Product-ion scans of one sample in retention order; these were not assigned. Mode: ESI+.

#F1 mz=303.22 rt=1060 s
289.3095, 3.6
285.0079, 100.0
267.0812, 27.1
262.8950, 5.5
261.9910, 7.3
261.1618, 15.3
259.2672, 6.0
258.1985, 5.8
257.1955, 4.5
245.1873, 9.4
229.0494, 3.5
210.1124, 2.4
187.1786, 12.9
158.9406, 2.4

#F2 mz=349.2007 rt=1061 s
334.2406, 4.1
333.1227, 100.0
328.0940, 7.8
323.2526, 4.9
315.3317, 6.0
310.0790, 4.6
309.0697, 13.9
291.0224, 9.7
276.9872, 8.1
253.0383, 25.8
225.2820, 13.5
224.1679, 4.6
222.9651, 6.7
139.1572, 5.0

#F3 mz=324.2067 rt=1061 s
307.1736, 15.2
293.2773, 2.3
289.2519, 8.3
279.0759, 6.5
269.1612, 100.0
268.1374, 20.4
263.1187, 2.1
243.0218, 2.7
213.1538, 3.4
154.9397, 2.6

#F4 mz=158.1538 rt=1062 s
117.1169, 5.8
116.0694, 6.0
102.9866, 47.4
101.9234, 100.0
96.8800, 6.7
56.9730, 4.1

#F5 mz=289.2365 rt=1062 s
280.7700, 11.9
271.2406, 100.0
253.0595, 44.7
248.0175, 48.6
247.1361, 12.4
243.0357, 11.6
235.0682, 7.2
233.1687, 10.8
229.0658, 6.7
225.0100, 7.2
220.9225, 23.0
199.1176, 11.1
189.0654, 7.6
108.9489, 17.6

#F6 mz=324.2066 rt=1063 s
309.0588, 12.3
308.0948, 42.5
291.2099, 55.3
290.2031, 27.2
285.1556, 16.4
281.2446, 13.1
273.2874, 56.7
270.2657, 100.0
269.2669, 34.9
255.0949, 64.4
244.0397, 12.6
237.1017, 42.9
202.1466, 21.3
199.2474, 15.9

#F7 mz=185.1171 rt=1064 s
167.0359, 27.9
157.0624, 4.9
152.9580, 18.6
143.8364, 22.7
143.0662, 8.8
141.0154, 4.1
129.0650, 2.1
110.9293, 100.0

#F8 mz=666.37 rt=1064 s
620.0274, 19.4
594.9457, 13.5
593.4548, 52.6
578.6164, 42.4
554.6965, 12.2
547.0626, 87.1
511.4012, 42.2
507.2089, 51.2
485.6852, 100.0
448.8050, 12.5
375.1597, 18.5
352.9492, 20.3
325.2225, 13.5
305.3458, 36.4

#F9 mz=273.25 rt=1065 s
255.0759, 21.3
252.2078, 4.7
244.9083, 2.5
237.1522, 7.5
231.1374, 8.8
228.1590, 100.0
226.8905, 3.2
195.0754, 3.7
189.1807, 2.3
137.1523, 2.4

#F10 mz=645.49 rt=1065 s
628.4332, 31.0
627.3253, 100.0
613.3304, 36.1
609.3134, 9.8
585.0057, 16.5
539.3419, 17.3
529.9814, 12.0
528.9445, 9.9
503.5914, 12.4
499.7318, 14.5
473.0710, 9.4
457.2923, 32.9
412.0176, 12.8
405.2079, 9.0

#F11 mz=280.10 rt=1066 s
280.1022, 100.0
220.0364, 3.6
218.9638, 3.1
202.8561, 2.9
202.0296, 59.7
200.9720, 77.0

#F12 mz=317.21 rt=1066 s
315.2915, 3.4
299.1759, 100.0
289.2347, 3.5
285.0796, 4.1
281.1895, 25.6
275.9267, 4.1
271.3275, 11.0
263.1240, 10.4
245.0145, 5.2
243.2534, 3.3
239.2565, 4.5
237.2134, 5.3
215.2503, 4.0
197.0828, 8.7

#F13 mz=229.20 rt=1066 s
212.0253, 94.3
211.0725, 57.4
201.0142, 2.3
194.1173, 100.0
193.0193, 3.5
187.9722, 11.8
187.0341, 6.8
183.1683, 2.1
176.0867, 39.5
150.9555, 2.7
144.0682, 3.7
130.0528, 3.1
96.9715, 3.1
95.9850, 2.5

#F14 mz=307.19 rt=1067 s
290.0634, 26.8
289.2003, 100.0
275.2397, 3.3
271.1013, 24.1
265.8836, 9.0
261.1660, 4.7
253.3074, 15.2
247.2556, 4.9
233.0291, 3.3
217.1185, 5.0
207.1397, 4.5
177.1962, 3.2
169.0896, 3.3
154.9842, 52.0

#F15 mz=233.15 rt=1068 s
215.0767, 100.0
212.0778, 14.7
191.0614, 47.1
189.1702, 15.8
186.9633, 15.1
177.0237, 12.4
173.0353, 15.3
159.0167, 74.5
156.9854, 89.9
149.0244, 40.1
145.0378, 20.6
134.9730, 9.2
131.0982, 9.9
121.0134, 29.9

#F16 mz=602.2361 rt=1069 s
586.2092, 17.9
585.1552, 100.0
566.8539, 5.0
557.9085, 3.4
527.4511, 3.9
469.1231, 7.8
395.7218, 6.1
336.0326, 3.4
335.1750, 7.1
290.7887, 3.5
280.2126, 16.8
279.1854, 19.5
233.2878, 3.2
219.0733, 4.5

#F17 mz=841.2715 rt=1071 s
564.0862, 100.0
563.1558, 27.0
285.1339, 4.7

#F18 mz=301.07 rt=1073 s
299.0694, 12.1
284.1885, 16.8
283.1762, 100.0
282.2739, 71.4
273.2937, 10.6
264.2365, 18.8
259.1167, 26.0
240.7577, 8.5
227.0793, 9.2
223.1662, 13.1
217.2162, 8.4
197.2378, 17.1
187.1743, 8.0
173.9324, 15.7

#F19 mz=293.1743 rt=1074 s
275.0394, 100.0
265.2218, 5.7
257.1936, 6.5
251.9273, 9.6
251.0556, 4.3
243.0972, 4.5
237.0898, 9.2
233.2216, 23.5
222.0191, 3.9
220.2152, 10.1
219.1357, 30.9
215.1791, 82.1
205.1870, 6.9
148.9874, 37.5

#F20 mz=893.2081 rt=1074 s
617.0812, 31.5
616.1248, 100.0
615.1205, 35.0

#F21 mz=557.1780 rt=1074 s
542.2084, 3.8
541.2043, 21.3
540.6782, 2.4
281.1192, 22.6
280.0980, 100.0
279.1122, 73.0

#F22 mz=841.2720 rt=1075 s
823.7769, 7.5
785.1962, 5.3
749.2495, 15.9
695.5764, 14.4
688.7765, 9.3
670.9290, 42.3
597.3302, 28.6
565.3938, 43.4
564.8128, 61.4
564.1295, 100.0
563.0464, 28.6
539.3354, 23.0

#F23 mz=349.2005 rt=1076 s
331.1280, 100.0
313.1364, 44.4
303.0570, 7.3
295.1289, 14.7
281.1031, 5.9
277.2061, 3.8
267.2500, 3.5
261.2030, 4.4
251.2097, 4.9
249.2163, 2.9
233.1517, 6.1
215.1532, 3.0
187.2307, 2.8
149.1312, 3.5

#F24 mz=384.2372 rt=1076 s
367.0809, 14.0
366.2162, 28.3
349.0820, 53.9
331.1568, 100.0
317.0886, 21.1
313.1556, 54.8
295.1494, 24.2
277.1499, 9.7
233.2600, 21.6
214.9905, 18.4
197.1525, 4.4
195.0554, 5.3
153.0868, 4.7
129.0176, 7.1

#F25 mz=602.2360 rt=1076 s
595.3227, 15.9
594.5714, 17.7
586.7665, 17.5
586.1464, 100.0
585.3615, 7.0
568.8218, 43.8
562.9452, 5.2
561.2414, 20.7
530.2498, 13.1
505.2612, 15.1
349.0331, 8.1
335.2019, 21.5

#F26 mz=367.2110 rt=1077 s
349.0807, 100.0
331.2173, 77.9
313.1297, 26.1
303.1093, 5.7
295.1712, 15.5
285.0627, 2.9
279.1277, 3.8
276.9722, 4.0
259.2480, 3.4
251.1101, 5.0
233.2254, 9.6
215.2478, 5.3
203.0919, 4.7
177.1312, 4.5

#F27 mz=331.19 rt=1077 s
313.1119, 100.0
299.1516, 3.3
295.1636, 29.1
285.2303, 8.3
277.1515, 14.6
271.0818, 4.2
267.1994, 6.1
249.0987, 5.4
235.2398, 5.0
201.1280, 4.2
199.1950, 6.6
187.1591, 12.0
185.0339, 3.8
183.0509, 3.7

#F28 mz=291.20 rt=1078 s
273.1579, 20.4
255.1625, 6.3
235.1848, 3.0
217.0521, 9.8
207.0580, 50.5
197.0595, 100.0
189.0351, 12.5
181.2078, 4.2
179.0548, 12.3
160.9704, 4.9
151.0925, 15.2
134.9334, 6.2
111.0561, 3.8
95.0009, 2.9

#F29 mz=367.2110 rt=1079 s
350.8471, 6.4
350.1070, 100.0
348.9646, 34.2
332.1469, 88.3
331.1432, 32.2
314.1678, 51.1
313.3679, 5.9
312.8581, 7.5
303.2845, 6.6
296.1943, 13.5
279.1210, 20.9
234.0898, 6.0
233.0764, 8.6
203.0835, 6.4

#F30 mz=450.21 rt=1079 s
432.2706, 33.5
431.3314, 50.6
422.3043, 53.2
415.1458, 33.5
413.8706, 78.3
412.4649, 38.6
405.0027, 35.9
404.0562, 38.6
378.8195, 31.1
369.8934, 59.5
352.0634, 53.0
343.6904, 72.9
299.1295, 100.0
261.1159, 48.6

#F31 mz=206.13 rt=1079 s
170.1348, 100.0
128.1031, 2.0
114.0894, 7.3
96.9960, 2.6
71.8793, 12.9

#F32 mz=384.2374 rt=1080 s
368.0204, 63.6
367.0108, 74.4
350.2236, 100.0
349.1020, 46.9
332.0712, 86.6
318.2642, 37.0
314.1266, 95.0
303.0773, 16.3
300.3569, 17.5
299.2820, 22.7
296.1744, 26.5
278.2179, 33.8
252.1442, 15.6
172.9542, 13.0

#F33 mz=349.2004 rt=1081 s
332.2175, 100.0
331.0970, 31.9
318.2482, 4.9
314.1136, 38.1
313.1223, 16.6
309.1306, 4.1
304.9701, 6.1
304.0846, 7.1
300.2180, 7.0
296.1502, 15.1
285.2122, 4.4
278.2814, 7.0
205.1561, 4.2
163.0221, 4.6

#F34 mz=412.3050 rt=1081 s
394.3126, 44.9
349.1332, 63.1
345.2763, 29.1
331.3370, 84.8
317.1218, 68.5
313.2049, 90.2
299.0942, 100.0
291.0855, 37.4
281.2326, 43.6
263.1846, 43.6
259.2137, 61.2
241.1109, 35.6
219.0398, 36.4
183.1389, 40.0

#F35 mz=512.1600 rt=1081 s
494.3130, 60.0
493.7814, 36.9
476.2704, 54.4
470.9843, 100.0
468.8663, 58.9
467.1186, 18.5
466.2504, 23.7
449.2620, 51.7
434.3650, 23.3
407.1037, 48.7
405.0534, 45.6
340.2684, 43.2
325.1373, 79.7
324.2307, 25.0

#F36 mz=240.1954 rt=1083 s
230.8694, 8.3
223.1400, 5.4
222.1016, 100.0
204.0936, 4.4
195.1779, 15.0
177.0208, 29.5
159.1534, 32.5
152.1194, 5.8
149.1065, 23.4
135.0589, 10.8
133.0438, 4.9
128.1005, 8.9
88.0000, 4.1
81.0909, 5.3

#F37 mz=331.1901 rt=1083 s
314.9096, 5.2
314.1647, 100.0
313.3087, 5.5
300.2663, 4.5
296.1494, 79.6
287.0918, 4.6
286.1456, 9.0
272.2035, 6.2
264.2570, 4.3
254.1105, 8.9
250.2552, 4.6
232.0745, 6.0
188.1592, 13.5
170.1508, 5.5

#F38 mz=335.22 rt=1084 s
317.1922, 100.0
298.7615, 8.6
293.0911, 7.4
289.0952, 33.3
281.2386, 15.4
271.0953, 10.8
267.1283, 6.9
262.9236, 7.7
261.0829, 9.0
223.2115, 10.0
215.2706, 7.3
183.0877, 9.6
166.8958, 6.5
149.0888, 13.1

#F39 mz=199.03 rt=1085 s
181.1217, 36.7
163.0669, 21.5
157.8520, 64.0
127.9584, 33.9
125.0228, 21.2
120.9445, 36.1
111.0854, 36.5
107.0840, 47.7
99.9443, 28.7
96.9181, 69.8
94.9161, 40.5
92.9458, 28.3
82.9575, 100.0
80.8910, 47.8

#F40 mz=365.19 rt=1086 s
346.9940, 100.0
329.1374, 41.4
323.7472, 3.4
311.1527, 9.2
305.2039, 11.8
287.1427, 8.3
283.2561, 5.5
249.1317, 5.9
239.2112, 5.3
231.0907, 8.6
219.1414, 6.5
217.0053, 11.3
203.1241, 12.1
189.0317, 3.9

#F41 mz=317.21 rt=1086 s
299.0952, 100.0
281.1955, 21.4
275.9131, 4.6
263.2094, 21.3
245.1901, 6.3
243.1928, 3.0
227.1315, 4.8
225.1716, 5.9
221.2397, 3.6
189.0236, 3.0
187.0436, 6.6
185.1295, 4.3
171.1492, 3.3
158.9249, 3.6

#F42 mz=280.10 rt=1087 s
263.1390, 3.6
262.1503, 2.9
239.0336, 2.2
220.0689, 2.0
206.0257, 2.0
203.0345, 2.8
201.9679, 76.7
201.0302, 100.0
170.1386, 9.2

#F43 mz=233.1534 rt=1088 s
215.9945, 4.8
215.1509, 100.0
199.9786, 7.2
190.9502, 22.0
189.0492, 14.7
177.1376, 10.9
175.1763, 5.5
173.0704, 5.9
159.0427, 82.3
149.0446, 59.0
144.9934, 18.0
131.0921, 9.1
120.9949, 47.2
104.9946, 5.7

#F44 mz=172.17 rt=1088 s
130.0584, 100.0
115.9884, 39.2
88.9794, 2.9
59.9025, 2.5

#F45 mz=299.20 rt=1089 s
281.2065, 100.0
263.1997, 45.1
257.2757, 6.3
253.1456, 25.0
243.1253, 7.4
239.1724, 21.7
237.2191, 6.5
229.2031, 11.6
220.9579, 12.1
198.9785, 6.4
197.1436, 13.0
187.1310, 7.6
185.1503, 16.5
169.1136, 7.9

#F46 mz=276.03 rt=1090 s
261.2179, 4.9
259.0118, 9.3
258.2640, 18.7
257.3123, 17.6
249.0971, 7.8
234.9525, 100.0
234.1534, 5.6
233.1918, 10.4
216.0648, 12.2
215.2120, 52.0
214.0886, 5.1
203.1118, 10.1
201.1709, 4.5
174.1473, 4.8

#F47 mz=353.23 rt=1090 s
344.6666, 19.1
335.2701, 100.0
325.2806, 11.2
317.0775, 33.8
310.1796, 10.3
307.2514, 12.4
293.1130, 23.0
277.2820, 18.7
270.0312, 10.8
242.0198, 11.7
231.0841, 9.7
160.0789, 9.2
152.8617, 48.3
148.1737, 12.4

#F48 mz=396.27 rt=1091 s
387.1471, 15.7
379.1415, 8.2
375.7132, 12.3
361.1819, 53.1
355.0633, 11.8
351.0662, 10.5
343.2105, 85.4
339.9124, 15.3
325.2820, 100.0
307.1414, 15.9
209.0765, 14.4
189.0394, 12.6
159.0621, 9.4
143.0317, 12.9

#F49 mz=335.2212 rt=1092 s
320.8515, 3.7
319.0048, 9.0
318.1461, 100.0
300.1798, 31.0
295.1474, 6.3
291.1843, 3.2
282.2186, 19.5
277.0842, 3.2
272.2017, 6.2
254.2517, 10.4
236.8024, 3.6
232.1400, 4.5
189.0368, 3.4
174.0581, 4.5

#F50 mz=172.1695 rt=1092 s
156.0174, 2.2
155.0423, 5.9
149.8682, 2.7
144.9402, 5.8
131.8749, 95.9
131.0936, 100.0
130.0773, 34.3
117.1084, 25.8
115.9624, 16.7

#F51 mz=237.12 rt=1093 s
224.9744, 6.0
219.0042, 100.0
216.1383, 14.1
201.0987, 23.2
195.9254, 8.9
195.0833, 14.5
191.0454, 10.4
187.1457, 4.2
183.1844, 22.4
181.1439, 5.6
177.0118, 7.4
159.1337, 5.1
121.1062, 4.1
112.9924, 3.7

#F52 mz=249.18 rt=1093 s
240.1453, 6.7
231.0636, 100.0
228.2193, 6.2
213.0956, 11.9
207.1823, 7.9
203.1637, 10.2
195.1241, 8.8
192.9652, 62.7
192.2100, 9.6
190.0878, 6.1
175.1043, 79.7
143.0586, 9.6
137.1084, 8.0
107.0714, 8.1

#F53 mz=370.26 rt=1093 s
353.2549, 100.0
350.2410, 35.7
338.0810, 39.8
335.3665, 67.5
334.1382, 57.6
328.2742, 54.6
326.2326, 46.6
325.1231, 47.0
317.0606, 92.7
273.2780, 39.5
259.1264, 78.3
247.1050, 32.2
230.2722, 31.4
118.9662, 47.4

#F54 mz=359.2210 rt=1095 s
343.1203, 100.0
342.1067, 6.4
329.2304, 5.8
325.2797, 41.6
320.2742, 5.3
315.0383, 6.8
307.2336, 15.7
297.0739, 7.5
289.0595, 5.2
278.1781, 17.9
269.2784, 4.8
245.1860, 4.4
233.1677, 6.3
215.0824, 5.4

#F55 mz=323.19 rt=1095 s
313.7841, 3.5
306.3471, 8.0
305.1721, 100.0
295.2981, 5.0
287.0934, 26.5
285.0955, 4.1
281.9156, 4.1
277.1834, 6.0
269.0223, 7.3
249.1197, 3.4
209.0370, 3.6
183.1612, 3.3
167.0155, 8.3
149.1187, 29.7

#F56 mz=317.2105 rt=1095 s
300.7809, 3.9
300.1295, 100.0
282.1856, 23.5
274.1711, 3.8
264.2182, 14.4
254.3004, 11.6
240.1712, 2.8
229.9468, 7.6
204.2329, 6.6
202.8810, 2.6
197.1476, 2.7
188.2354, 10.1
187.1332, 9.7
148.1388, 4.0

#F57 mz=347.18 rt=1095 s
329.0685, 100.0
311.3051, 17.3
293.1646, 8.0
286.9422, 8.0
285.1782, 12.0
283.2842, 18.2
279.1446, 20.2
265.2614, 8.3
264.1822, 11.7
233.2253, 8.7
217.1701, 24.9
201.1439, 7.4
200.0905, 13.5
134.9703, 8.3

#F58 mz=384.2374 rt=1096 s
366.2654, 6.0
349.1009, 42.0
331.1404, 100.0
313.0976, 63.5
295.1960, 22.3
277.0962, 15.6
251.1736, 10.7
249.1421, 6.1
233.0750, 21.1
215.0604, 9.6
197.0927, 6.5
187.0401, 7.7
185.0241, 5.3
128.8998, 5.3

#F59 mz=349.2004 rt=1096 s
331.1210, 100.0
317.1568, 4.8
313.1420, 37.4
299.1140, 9.9
295.1437, 14.6
281.1475, 3.8
277.2220, 4.3
249.1385, 3.5
247.2112, 3.4
233.0851, 9.6
205.0431, 6.8
203.0971, 3.6
187.1590, 3.7
185.0195, 3.4

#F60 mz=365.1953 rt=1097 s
348.1031, 100.0
347.0721, 26.7
330.3062, 37.7
320.2789, 6.4
312.2351, 10.0
302.1339, 6.9
286.3329, 7.8
284.2240, 6.2
279.0178, 6.2
250.1289, 6.1
231.1991, 5.2
218.1547, 6.0
217.0096, 6.9
190.0297, 5.5

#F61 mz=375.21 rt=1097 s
357.1127, 100.0
356.2642, 18.2
348.1845, 9.0
346.3055, 7.3
339.0551, 5.8
334.3899, 7.0
321.1628, 8.8
302.9594, 5.0
301.0895, 5.5
265.1701, 7.5
252.2095, 6.1
249.2137, 7.9
245.9670, 5.3
139.0199, 11.9

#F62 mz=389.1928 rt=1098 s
371.1666, 74.1
359.0743, 9.1
353.1303, 27.9
320.1667, 100.0
315.0690, 7.5
303.1462, 23.4
273.1849, 7.9
259.2529, 10.7
226.1270, 10.9
225.1040, 20.1
195.0403, 10.6
190.0410, 6.8
168.0502, 7.5
139.0050, 20.3

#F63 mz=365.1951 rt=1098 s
349.9234, 3.1
349.0254, 100.0
348.1919, 8.7
331.1077, 81.5
320.9919, 6.5
313.1279, 24.1
295.2022, 2.9
283.9201, 3.1
252.9849, 2.9
250.9991, 9.8
246.1588, 2.6
233.2424, 7.6
205.1994, 18.0
187.1836, 6.4

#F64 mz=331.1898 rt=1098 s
313.1080, 100.0
299.2075, 8.3
295.1519, 26.9
285.2420, 4.3
277.1256, 14.3
261.1890, 4.2
249.0216, 5.3
239.1665, 3.6
235.2095, 12.7
225.1077, 7.2
217.0188, 5.0
199.0497, 4.8
187.0459, 9.6
185.1411, 4.8

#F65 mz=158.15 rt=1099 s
140.1144, 2.2
130.0686, 2.6
116.8686, 28.9
115.8793, 4.0
106.9514, 8.6
101.9696, 100.0
74.0113, 3.6
57.0263, 3.4

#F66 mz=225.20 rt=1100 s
212.9947, 2.2
210.1715, 6.1
207.1242, 13.6
204.0761, 3.6
197.1558, 2.2
169.1376, 2.9
155.1416, 2.4
151.0382, 2.6
143.0107, 9.1
126.1565, 5.7
109.0791, 4.2
99.9748, 100.0
94.9991, 2.6
82.9410, 3.6

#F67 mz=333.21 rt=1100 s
315.0598, 100.0
297.2361, 15.9
292.1779, 5.4
279.2762, 9.5
275.1566, 4.0
261.3031, 3.8
259.1364, 5.4
256.2280, 3.6
251.2723, 6.5
217.0557, 3.9
203.1530, 5.0
193.1824, 7.3
187.0604, 10.7
185.0728, 6.3

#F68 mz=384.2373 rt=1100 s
367.1633, 94.6
350.1829, 100.0
349.3339, 31.8
332.1186, 81.4
327.0372, 15.9
314.2256, 68.2
313.7064, 19.1
302.7001, 18.1
296.1535, 38.3
286.3065, 22.9
279.0963, 28.0
250.8701, 19.7
218.1221, 32.7
203.9841, 16.7

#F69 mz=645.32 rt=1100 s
627.0480, 63.2
613.2437, 100.0
612.3723, 19.3
610.1929, 65.6
609.2670, 32.8
582.0112, 37.1
567.2131, 19.3
533.0360, 30.3
531.1172, 19.7
465.2520, 59.4
433.4412, 80.6
420.2773, 18.6
419.0371, 17.5
210.2456, 47.9

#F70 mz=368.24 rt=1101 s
350.9653, 19.9
350.0176, 23.4
347.8366, 6.3
347.1023, 5.0
333.0176, 100.0
331.9665, 9.9
327.1006, 5.7
322.1454, 6.9
315.2183, 50.0
305.3239, 3.7
297.2083, 9.1
279.2756, 7.9
217.0726, 2.4
200.0538, 10.3

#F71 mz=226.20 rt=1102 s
208.0894, 13.6
204.9252, 3.8
184.9039, 20.3
170.0782, 10.6
166.0859, 3.3
143.0567, 5.7
128.0750, 3.3
127.1031, 8.9
126.0036, 7.8
111.9934, 4.1
100.9679, 89.5
99.9944, 100.0
84.0536, 3.2
82.9861, 5.6

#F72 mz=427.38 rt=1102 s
419.0840, 5.8
418.2252, 5.4
409.2636, 18.0
391.0824, 4.1
385.8905, 4.6
382.3118, 3.4
371.4139, 3.2
367.3484, 4.7
340.9494, 3.2
315.3000, 10.8
287.1242, 38.4
269.0449, 100.0
146.9535, 5.0
128.9706, 16.6

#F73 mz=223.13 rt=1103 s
207.0669, 6.3
205.0868, 100.0
202.8779, 15.7
201.9641, 28.6
195.0742, 7.4
181.9912, 19.2
178.9971, 11.2
177.0251, 82.8
172.9837, 6.3
165.0070, 4.7
163.0049, 9.6
149.1518, 11.2
145.1671, 6.3
109.0278, 5.4

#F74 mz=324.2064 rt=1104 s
307.1244, 15.3
297.1729, 2.1
289.1669, 4.0
280.1170, 2.0
269.1165, 100.0
268.2209, 21.0
265.2863, 2.9
229.2133, 2.6
213.0190, 3.7
149.1966, 2.2

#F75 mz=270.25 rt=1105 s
254.1040, 9.2
253.2273, 8.5
252.0678, 51.3
241.0108, 20.4
238.0515, 7.4
234.1919, 7.3
229.0006, 11.1
228.1578, 6.4
225.9310, 24.3
225.2191, 100.0
224.2411, 7.9
214.0234, 14.8
210.8351, 6.5
202.0840, 7.5

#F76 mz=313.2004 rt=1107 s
304.0469, 11.7
295.0421, 100.0
277.1396, 14.7
272.0417, 6.7
267.2795, 13.8
243.0703, 6.5
241.0283, 10.5
239.2115, 10.3
213.1603, 8.9
203.0890, 4.3
199.1772, 16.2
183.2079, 5.6
158.8758, 5.3
109.0501, 5.3

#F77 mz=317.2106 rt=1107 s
299.2303, 100.0
281.2310, 20.5
276.0399, 7.2
271.1753, 8.7
263.1611, 6.7
259.2585, 4.7
253.1851, 6.9
243.1756, 3.7
231.0975, 3.6
229.0802, 8.0
203.1052, 7.1
197.0578, 6.1
187.1455, 10.0
185.0100, 7.0

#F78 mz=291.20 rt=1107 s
273.1988, 100.0
255.1968, 17.9
248.8070, 4.6
237.1769, 6.9
231.0603, 5.6
227.0348, 16.3
212.9545, 4.8
207.0726, 15.8
203.2229, 4.8
197.0885, 29.9
188.9638, 6.8
150.9992, 7.3
147.0342, 5.9
134.8810, 5.4

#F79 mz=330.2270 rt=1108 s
321.3201, 9.3
313.0510, 100.0
312.3344, 51.6
303.3315, 10.3
288.9034, 13.5
288.1941, 4.1
286.3008, 4.5
285.0194, 25.9
283.9211, 6.7
267.0047, 10.5
257.2034, 6.6
253.2381, 10.9
252.2302, 7.6
240.1217, 6.6

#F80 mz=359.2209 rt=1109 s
341.2142, 100.0
323.3878, 4.6
314.0092, 6.9
312.7617, 4.4
296.0678, 27.4
295.0102, 27.8
278.1193, 7.6
277.1386, 6.9
197.1935, 11.8
179.0321, 5.0
144.9843, 4.5
133.0151, 2.6

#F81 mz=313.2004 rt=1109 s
297.1662, 5.4
296.0374, 100.0
293.1206, 2.1
284.7839, 2.2
277.9127, 3.6
269.1530, 2.8
254.9265, 2.7
232.0922, 2.7
223.9376, 3.2
207.9123, 2.4
207.1759, 3.3
204.9882, 2.3
198.8434, 2.1
149.0671, 2.1

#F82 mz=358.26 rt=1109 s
340.2609, 2.4
312.9496, 20.1
295.0587, 100.0
277.1375, 24.3

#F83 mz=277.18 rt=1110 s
249.1211, 100.0
241.1074, 25.8
231.1114, 77.9
223.1057, 18.0
221.1379, 18.1
213.0954, 22.7
203.1811, 45.8
193.0530, 11.0
175.0204, 12.3
163.0648, 13.2
149.0225, 11.8
147.0622, 11.9
136.9510, 34.9
135.0533, 11.6

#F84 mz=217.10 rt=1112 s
205.0443, 100.0
199.0871, 73.0
189.0809, 23.9
175.8630, 35.8
174.9997, 15.5
171.1161, 13.9
161.1235, 13.3
157.0067, 23.2
154.8758, 8.2
147.1088, 16.9
145.0346, 8.2
143.1228, 12.9
135.1244, 7.0
118.9362, 8.8

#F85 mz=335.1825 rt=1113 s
319.0340, 17.4
318.1198, 100.0
309.0297, 25.8
302.2004, 10.6
291.0635, 32.3
272.3372, 9.9
264.0959, 29.9
259.1686, 21.4
254.2529, 6.7
200.8394, 23.8
187.2076, 9.7
150.1989, 14.1
149.1548, 8.1
131.0591, 21.7

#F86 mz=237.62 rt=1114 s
220.1057, 50.7
219.1111, 100.0
217.1765, 12.5
201.1446, 12.5
197.9748, 10.2
195.9372, 19.5
195.1422, 40.0
191.1468, 10.6
177.1824, 36.3
163.0724, 14.7
159.2025, 50.2
149.0926, 10.2
124.9246, 11.9
112.9251, 11.1

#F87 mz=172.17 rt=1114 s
155.1007, 6.6
154.0405, 5.8
152.0836, 2.3
130.9887, 13.2
130.0481, 100.0
125.9678, 8.6
115.9484, 34.4
89.9939, 8.5
59.9881, 4.5

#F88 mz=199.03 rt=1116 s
181.2142, 37.7
157.8433, 81.9
128.0030, 29.9
125.0720, 27.2
121.0836, 50.7
110.9452, 33.8
107.0158, 51.2
99.9478, 35.2
96.8702, 100.0
94.9602, 53.9
92.9053, 37.1
82.9520, 93.3
80.9617, 47.2
68.8989, 43.0

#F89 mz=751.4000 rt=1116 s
733.9442, 10.1
733.4340, 100.0
715.6056, 31.2
715.0439, 18.9
714.2045, 8.0
705.1694, 8.7
630.9110, 6.0
529.2695, 25.1
506.2845, 9.0
503.3064, 4.4
399.3895, 13.8
374.1190, 14.0
371.2478, 9.3
348.9507, 7.7

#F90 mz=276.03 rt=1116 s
259.1387, 10.6
258.2629, 27.0
257.1833, 73.4
255.0954, 12.1
247.1389, 11.2
234.8280, 100.0
233.9443, 23.7
231.1259, 12.1
219.1050, 29.0
216.2374, 21.8
215.0384, 46.8
205.1914, 18.1
204.1504, 14.9
169.1989, 13.9

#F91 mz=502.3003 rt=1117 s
485.0432, 27.3
484.3545, 43.6
467.2627, 100.0
460.6902, 10.8
441.3317, 5.7
416.4476, 9.1
390.2611, 8.1
389.2272, 10.5
365.0040, 9.3
323.2517, 42.8
316.9301, 16.0
249.3039, 6.1
223.1283, 9.1
213.0619, 15.1

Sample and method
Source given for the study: sea water
Acquired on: TSQ Vantage (Thermo Scientific)
Material: surface seawater
Method: reverse phase LC, TSQ Vantage SRM, ESI
Setting: coastal bay, surface water
Title: MetaboLights MTBLS293 - GNPS Metabolites from surface seawater collected in Narragansett Bay
Accession: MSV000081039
